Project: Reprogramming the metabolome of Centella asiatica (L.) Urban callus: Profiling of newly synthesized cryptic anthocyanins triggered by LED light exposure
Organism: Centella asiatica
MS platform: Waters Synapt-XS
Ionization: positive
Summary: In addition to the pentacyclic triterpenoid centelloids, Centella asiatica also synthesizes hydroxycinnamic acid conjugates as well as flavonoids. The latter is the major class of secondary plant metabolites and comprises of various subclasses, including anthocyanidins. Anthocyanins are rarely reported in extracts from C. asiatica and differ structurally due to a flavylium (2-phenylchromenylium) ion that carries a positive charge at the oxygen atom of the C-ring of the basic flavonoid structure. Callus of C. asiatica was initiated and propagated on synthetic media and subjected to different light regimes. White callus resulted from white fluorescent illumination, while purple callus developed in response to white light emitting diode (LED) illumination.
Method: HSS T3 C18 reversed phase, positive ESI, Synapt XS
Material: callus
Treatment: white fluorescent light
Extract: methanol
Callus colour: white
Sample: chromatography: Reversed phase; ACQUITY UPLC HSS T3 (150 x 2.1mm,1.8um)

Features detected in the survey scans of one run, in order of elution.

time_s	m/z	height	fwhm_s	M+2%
55	314.151	3.6e2	2	-
55	304.134	3.4e2	2	-
55	244.148	3.4e2	1	-
55	318.148	3.2e2	2	-
55	245.130	3.1e2	2	-
55	270.175	2.8e2	2	-
55	330.096	2.7e2	3	-
55	311.140	2.6e2	2	-
55	342.171	2.5e2	2	-
55	504.195	2.5e2	2	-
56	322.136	8.2e2	1	-
56	216.109	7.9e2	1	-
56	247.148	4.9e2	2	-
56	188.111	4.9e2	1	-
56	192.047	4.4e2	2	-
56	304.175	3.9e2	2	-
56	162.125	3.8e2	2	-
56	344.125	3.8e2	2	-
56	259.111	3.5e2	2	-
56	227.152	3.3e2	2	-
56	318.155	3.2e2	3	-
56	245.094	3.1e2	2	-
56	193.048	2.9e2	2	-
56	228.116	2.6e2	1	-
56	201.065	2.6e2	2	-
56	209.144	2.5e2	2	-
56	409.140	2.5e2	2	-
56	290.080	2.3e2	3	-
56	190.086	7.9e2	2	-
56	188.107	5.0e2	2	-
56	220.097	4.5e2	3	-
56	362.185	4.1e2	2	-
56	304.166	3.7e2	1	-
56	194.135	3.1e2	2	-
56	213.139	2.9e2	2	-
56	491.112	2.9e2	2	-
56	211.079	2.5e2	2	-
56	258.124	2.4e2	3	-
56	302.153	2.4e2	3	-
56	232.133	2.3e2	2	-
56	230.132	7.1e2	2	-
56	407.063	6.9e2	2	26
56	243.009	6.0e2	2	-
56	150.070	6.0e2	2	-
56	334.184	5.2e2	1	-
56	188.144	3.5e2	1	-
56	438.149	3.5e2	2	-
56	619.175	2.7e2	2	-
56	472.242	2.7e2	2	-
56	195.129	2.5e2	2	-
56	256.062	7.8e2	3	-
56	448.196	4.7e2	2	-
56	159.091	3.3e2	2	-
56	162.071	2.9e2	1	-
56	173.105	2.5e2	1	-
56	263.037	2.4e2	2	-
56	293.120	2.3e2	1	-
57	247.185	6.4e2	1	-
57	543.171	5.1e2	3	-
57	367.137	4.8e2	2	-
57	377.136	2.4e2	2	-
57	517.047	6.9e2	2	-
57	247.183	4.9e2	3	-
57	501.074	4.8e2	1	-
57	490.214	3.2e2	1	-
57	247.076	3.2e2	3	-
57	501.061	2.7e2	2	-
57	723.256	2.6e2	3	-
57	409.087	2.3e2	2	-
57	252.990	5.1e2	4	-
57	432.209	4.6e2	2	-
57	203.069	3.5e2	1	-
57	252.993	3.6e2	4	-
58	250.058	2.4e2	4	-
58	325.141	2.8e2	1	-
58	210.076	3.4e2	6	-
59	595.134	8.4e2	6	18
59	367.142	3.8e2	3	-
59	482.067	3.4e2	9	-
59	543.173	6.6e2	3	-
59	446.220	2.8e2	7	-
59	527.190	2.8e2	3	-
59	612.120	2.7e2	2	-
60	158.104	4.7e2	3	-
60	573.138	3.4e2	5	-
60	189.148	3.2e2	1	-
60	279.114	8.2e2	6	-
60	448.201	4.6e2	2	-
60	573.147	2.7e2	3	-
60	395.094	2.4e2	8	-
60	176.131	8.3e2	1	-
60	319.066	4.7e2	4	-
60	525.201	2.9e2	1	-
60	723.248	2.8e2	4	-
60	260.071	2.8e2	2	-
60	284.112	2.6e2	1	-
61	557.163	6.4e2	3	26
61	501.070	2.6e2	1	-
61	148.090	2.4e2	2	-
61	164.087	8.3e2	14	-
61	432.204	6.5e2	10	-
61	287.073	4.4e2	4	-
61	367.135	4.3e2	4	-
61	180.098	3.0e2	2	-
61	362.626	2.9e2	5	-
61	525.705	2.7e2	2	-
62	214.087	3.3e2	3	-
62	707.278	5.6e2	4	-
62	448.199	5.3e2	13	-
62	723.256	3.2e2	4	-
62	915.268	2.4e2	3	-
62	354.135	5.9e2	14	-
62	525.206	4.3e2	5	-
62	176.115	4.2e2	5	-
62	277.121	2.5e2	3	-
63	325.137	5.6e2	12	-
63	527.195	2.8e2	6	-
63	543.182	6.1e2	2	-
63	533.197	4.1e2	6	-
63	203.068	4.9e2	10	-
63	224.092	4.2e2	10	-
63	189.148	3.8e2	8	-
63	189.175	3.3e2	5	-
63	158.105	3.2e2	10	-
63	281.094	2.8e2	2	-
63	411.128	2.8e2	5	-
64	219.044	5.5e2	11	-
64	146.177	3.2e2	4	-
64	232.082	2.9e2	7	-
64	233.010	2.4e2	2	-
64	707.268	4.2e2	7	-
64	354.635	2.9e2	4	-
64	308.112	2.6e2	7	-
64	234.113	2.6e2	2	-
64	474.253	5.0e2	6	-
64	490.220	5.0e2	2	-
64	490.214	4.2e2	8	-
65	192.124	3.7e2	2	-
65	446.224	2.3e2	8	-
65	286.111	4.0e2	10	-
65	287.074	2.6e2	5	-
65	176.132	7.7e2	1	-
65	224.095	3.0e2	2	-
65	362.622	2.9e2	3	-
65	273.101	2.6e2	6	-
66	723.244	2.8e2	2	-
66	204.104	3.4e2	3	-
67	533.704	2.7e2	4	-
67	280.116	2.6e2	2	-
67	343.147	3.1e2	13	-
67	354.636	2.7e2	7	-
67	211.567	2.4e2	12	-
67	232.085	3.6e2	3	-
67	210.069	2.7e2	2	-
67	527.192	2.5e2	1	-
67	188.070	4.0e2	5	-
67	203.578	2.7e2	14	-
67	289.081	2.7e2	3	-
67	363.092	2.4e2	4	-
68	226.029	4.7e2	4	-
68	192.119	3.9e2	9	-
68	170.059	2.6e2	4	-
68	281.092	4.1e2	4	-
69	176.117	3.4e2	2	-
69	525.215	2.6e2	2	-
69	180.103	2.4e2	4	-
69	203.574	2.7e2	3	-
69	189.173	2.6e2	6	-
69	203.067	3.4e2	2	-
69	232.080	3.2e2	3	-
70	146.104	4.7e2	5	-
70	384.108	2.5e2	2	-
71	404.210	4.8e2	4	-
71	367.131	2.9e2	3	-
71	180.098	2.7e2	7	-
71	280.116	2.6e2	8	-
71	362.630	2.4e2	2	-
71	224.095	3.5e2	3	-
71	146.177	2.8e2	8	-
71	366.140	6.9e2	2	-
71	232.082	2.7e2	3	-
72	362.184	2.4e2	6	-
73	527.200	3.6e2	2	-
73	490.205	2.6e2	3	-
73	192.123	2.8e2	1	-
73	448.200	2.8e2	3	-
73	281.089	2.4e2	3	-
73	366.136	6.6e2	3	-
73	364.093	2.9e2	2	-
73	384.184	2.5e2	1	-
74	441.146	3.6e2	2	-
74	286.172	3.6e2	3	-
74	490.217	3.1e2	2	-
74	203.069	3.1e2	1	-
74	622.304	2.3e2	3	-
74	664.167	4.8e2	2	-
75	332.583	3.6e2	2	-
75	384.178	5.8e2	1	-
75	664.180	5.1e2	2	-
75	189.147	3.0e2	3	-
75	192.119	2.3e2	2	-
75	249.080	3.5e2	2	-
75	263.108	3.0e2	3	-
75	454.185	6.8e2	3	-
76	366.129	8.0e2	1	-
76	288.126	7.5e2	1	-
76	232.012	7.1e2	3	-
76	197.063	5.2e2	2	-
76	304.134	3.4e2	1	-
76	362.115	7.1e2	3	-
76	436.169	5.0e2	2	-
76	188.112	4.6e2	3	-
76	406.175	4.4e2	2	-
76	304.166	3.2e2	2	-
76	613.203	3.0e2	2	-
76	189.138	2.8e2	1	-
76	344.165	2.3e2	1	-
76	200.070	2.3e2	2	-
76	288.133	7.6e2	2	-
76	147.055	7.0e2	2	-
76	193.048	6.8e2	2	-
76	216.110	6.5e2	2	-
76	219.152	6.4e2	2	-
76	446.184	5.1e2	1	-
76	246.164	4.9e2	1	-
76	467.123	4.1e2	1	-
76	217.098	3.2e2	3	-
76	344.125	3.2e2	2	-
76	252.128	3.1e2	2	-
76	346.149	2.9e2	2	-
76	346.082	2.8e2	2	-
76	188.139	2.8e2	2	-
76	286.118	2.7e2	3	-
76	343.193	2.6e2	1	-
76	228.113	2.4e2	2	-
76	270.175	7.4e2	2	-
76	307.110	6.8e2	3	-
76	244.146	5.7e2	2	-
76	224.152	5.6e2	3	-
76	245.095	4.9e2	3	-
76	252.124	4.6e2	1	-
76	250.059	4.4e2	2	-
76	258.128	4.3e2	1	-
76	346.070	4.3e2	2	-
76	467.110	3.6e2	2	-
76	260.178	3.5e2	2	-
76	426.192	3.5e2	2	-
76	362.180	3.4e2	2	-
76	300.163	3.2e2	2	-
76	136.086	3.2e2	1	-
76	260.214	3.1e2	1	-
76	248.048	2.9e2	2	-
76	187.121	2.8e2	2	-
76	386.148	2.8e2	1	-
76	225.140	2.7e2	2	-
76	318.128	2.7e2	4	-
76	242.083	2.4e2	2	-
76	356.176	2.4e2	1	-
76	223.125	2.4e2	2	-
76	373.204	2.4e2	2	-
76	212.116	2.3e2	7	-
76	232.143	2.3e2	1	-
76	245.132	7.4e2	2	-
76	213.139	5.1e2	2	-
76	196.113	4.7e2	2	-
76	220.097	4.4e2	2	-
76	216.037	4.2e2	2	-
76	256.148	3.2e2	2	-
76	615.084	3.1e2	2	-
76	217.132	2.6e2	2	-
76	300.138	2.5e2	2	-
76	393.218	2.5e2	2	-
76	194.099	2.4e2	3	-
77	355.238	5.4e2	2	-
77	409.146	3.7e2	3	-
77	160.110	3.6e2	2	-
77	362.188	3.3e2	2	-
77	187.124	3.1e2	2	-
77	432.222	3.0e2	3	-
77	263.129	2.5e2	1	-
77	242.176	7.0e2	6	-
77	388.205	2.9e2	3	-
77	170.104	2.6e2	1	-
77	259.112	7.3e2	2	-
77	366.136	6.0e2	4	-
77	438.005	4.9e2	2	-
77	322.132	4.8e2	2	-
77	316.078	4.7e2	3	-
77	166.098	3.1e2	2	-
77	201.102	6.3e2	2	-
77	557.159	4.9e2	4	-
77	409.136	2.7e2	1	-
78	615.170	2.9e2	2	-
78	420.177	3.0e2	1	-
78	391.117	2.9e2	5	-
78	287.070	2.9e2	2	-
78	174.092	6.1e2	3	-
78	325.137	5.8e2	3	-
78	272.133	5.5e2	3	-
78	208.080	4.0e2	3	-
78	228.093	3.8e2	2	-
78	436.201	3.5e2	2	-
78	391.125	3.5e2	3	-
78	631.236	3.4e2	2	-
78	220.102	3.1e2	2	-
78	185.108	2.5e2	4	-
78	192.119	2.4e2	3	-
78	324.158	8.0e2	1	-
78	276.123	5.9e2	3	-
78	427.208	5.1e2	2	-
78	366.142	4.8e2	2	-
78	204.103	4.0e2	4	-
78	275.181	2.9e2	2	-
78	180.101	2.8e2	3	-
78	428.170	2.4e2	2	-
78	156.089	3.6e2	3	-
78	238.109	3.5e2	2	-
78	287.082	3.0e2	3	-
78	399.164	2.7e2	3	-
78	248.608	2.7e2	1	-
78	189.142	2.3e2	2	-
79	407.147	2.7e2	2	-
79	295.103	2.5e2	2	-
79	247.146	6.8e2	1	-
79	404.199	2.5e2	1	-
79	361.182	6.2e2	3	-
79	176.132	4.0e2	2	-
79	289.078	2.8e2	2	-
79	438.152	3.7e2	3	-
79	301.153	2.7e2	3	-
79	290.119	2.3e2	2	-
80	165.069	2.9e2	2	-
80	166.102	3.2e2	3	-
80	156.087	2.9e2	6	-
80	164.088	2.5e2	10	-
80	289.066	2.4e2	3	-
80	460.239	2.3e2	3	-
80	292.187	2.3e2	2	-
81	195.128	8.0e2	2	-
81	371.269	5.9e2	2	-
81	204.139	5.8e2	2	-
81	233.166	3.6e2	1	-
82	220.100	2.6e2	1	-
82	456.242	2.4e2	3	-
83	516.267	2.6e2	3	-
83	233.132	3.2e2	7	-
83	319.173	4.1e2	2	-
83	364.189	3.4e2	3	-
83	557.160	2.4e2	4	-
84	170.058	2.7e2	2	-
84	345.131	5.9e2	1	-
84	188.070	4.4e2	2	-
84	237.152	2.4e2	6	-
84	366.137	3.4e2	7	-
84	230.131	2.8e2	2	-
84	524.231	2.5e2	3	-
85	215.032	4.4e2	5	-
85	210.078	3.9e2	4	-
85	176.136	3.1e2	4	-
85	361.181	5.1e2	4	-
85	156.089	3.0e2	8	-
85	280.116	2.8e2	7	-
85	174.126	2.7e2	3	-
85	205.081	7.3e2	2	-
86	233.166	3.4e2	2	-
86	252.165	6.2e2	3	-
86	294.177	6.1e2	4	-
86	210.075	3.0e2	2	-
87	233.129	4.1e2	3	-
87	219.068	2.3e2	2	-
87	201.101	5.3e2	2	-
88	368.183	5.5e2	3	-
88	315.146	2.5e2	2	-
88	516.263	2.7e2	2	-
88	398.197	2.6e2	3	-
88	189.140	2.5e2	3	-
88	383.111	3.3e2	3	-
88	230.132	3.1e2	3	-
89	153.114	4.1e2	3	-
89	310.122	4.5e2	2	-
89	363.099	4.5e2	2	-
89	363.094	4.0e2	3	-
89	412.211	4.0e2	5	-
89	164.086	2.7e2	4	-
90	422.243	4.8e2	4	-
90	422.247	4.2e2	2	-
91	224.145	2.5e2	7	-
92	372.272	6.7e2	3	-
92	233.132	4.6e2	4	-
92	276.163	2.8e2	3	-
92	361.173	2.4e2	3	-
92	189.138	6.2e2	3	-
92	194.143	5.8e2	3	-
92	196.131	5.7e2	4	-
92	538.182	2.6e2	2	-
92	234.115	5.4e2	3	-
92	237.150	2.8e2	3	-
92	298.136	2.8e2	1	-
93	237.154	3.5e2	3	-
93	361.182	2.8e2	4	-
